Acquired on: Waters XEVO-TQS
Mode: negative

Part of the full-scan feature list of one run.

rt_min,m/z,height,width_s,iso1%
6.17,125.860,1.7e6,74,-
6.17,59.850,1.3e6,66,-
6.17,245.195,1.2e6,29,-
6.17,200.765,1.2e6,34,-
6.17,256.462,1.1e6,34,-
6.17,175.285,1.1e6,32,-
6.17,196.668,1.0e6,29,-
6.17,125.732,9.9e5,16,-
6.17,245.131,9.2e5,40,-
6.21,187.513,9.5e6,11,-
6.21,114.784,8.8e6,11,-
6.21,115.104,8.3e6,11,-
6.21,114.912,8.1e6,13,-
6.21,188.217,8.0e6,11,-
6.21,114.848,7.5e6,13,-
6.21,187.449,7.4e6,13,-
6.21,188.281,6.9e6,13,-
6.21,115.040,6.8e6,18,-
6.21,114.720,6.7e6,16,-
6.21,188.345,5.6e6,11,-
6.21,114.976,5.5e6,29,-
6.21,115.168,5.4e6,26,-
6.21,114.592,5.3e6,13,-
6.21,114.656,5.2e6,13,-
6.21,115.232,4.5e6,13,-
6.21,187.385,3.2e6,11,-
6.21,114.528,3.1e6,32,-
6.21,114.464,3.0e6,18,-
6.21,478.083,3.0e6,16,-
6.21,115.296,2.9e6,18,-
6.21,188.858,2.7e6,13,-
6.21,450.494,2.5e6,105,-
6.21,173.172,1.8e6,79,-
6.21,340.901,1.8e6,18,-
6.21,451.134,1.5e6,24,-
6.21,498.631,1.3e6,34,-
6.21,252.941,1.2e6,34,-
6.21,498.567,1.1e6,32,-
6.21,265.105,1.1e6,26,-
6.25,255.310,5.7e6,50,-
6.25,450.173,4.1e6,58,-
6.25,151.277,2.0e6,34,-
6.25,136.104,1.4e6,13,-
6.25,119.329,1.1e6,18,-
6.25,268.946,9.9e5,32,-
6.30,283.222,3.5e6,37,-
6.30,155.118,1.4e6,32,-
6.30,479.171,1.3e6,42,-
6.30,217.731,1.3e6,71,-
6.30,341.157,1.0e6,16,-
6.34,172.724,2.9e6,42,-
6.34,478.339,2.4e6,61,-
6.34,172.788,2.4e6,26,-
6.34,264.721,2.0e6,53,-
6.34,150.509,1.6e6,40,-
6.34,123.619,1.4e6,32,-
6.34,478.723,1.1e6,26,-
6.34,398.835,1.1e6,21,-
6.34,217.859,8.3e5,26,-
6.39,61.771,5.8e6,97,-
6.39,61.643,4.6e6,55,-
6.39,478.659,2.3e6,55,-
6.39,179.767,1.5e6,24,-
6.39,137.192,1.3e6,16,-
6.39,217.795,1.3e6,42,-
6.39,123.683,1.2e6,84,-
6.39,135.719,1.1e6,18,-
6.39,284.246,8.0e5,16,-
6.43,119.265,2.3e6,32,-
6.43,136.936,1.6e6,29,-
6.43,114.400,1.4e6,74,-
6.43,201.086,1.4e6,40,-
6.43,118.689,1.4e6,42,-
6.43,194.748,1.1e6,21,-
6.43,498.695,1.1e6,26,-
6.43,180.151,9.1e5,16,-
6.43,283.734,9.0e5,16,-
6.43,256.014,8.8e5,21,-
6.47,166.066,2.0e6,32,-
6.47,265.169,1.8e6,24,-
6.47,154.862,1.8e6,37,-
6.47,123.875,1.7e6,69,-
6.47,154.926,1.6e6,50,-
6.47,175.029,1.5e6,37,-
6.47,255.694,1.4e6,16,-
6.47,200.637,1.4e6,21,-
6.47,197.116,1.1e6,29,-
6.47,172.404,9.6e5,42,-
6.47,194.876,8.5e5,26,-
6.52,450.878,2.5e6,24,-
6.52,200.894,2.3e6,42,-
6.52,254.606,2.1e6,42,-
6.52,172.596,2.1e6,76,-
6.52,283.670,2.0e6,18,-
6.52,172.468,1.9e6,34,-
6.52,478.979,1.5e6,50,-
6.52,232.775,1.4e6,11,-
6.52,264.977,1.4e6,24,-
6.52,232.967,1.2e6,47,-
6.52,265.041,1.2e6,29,-
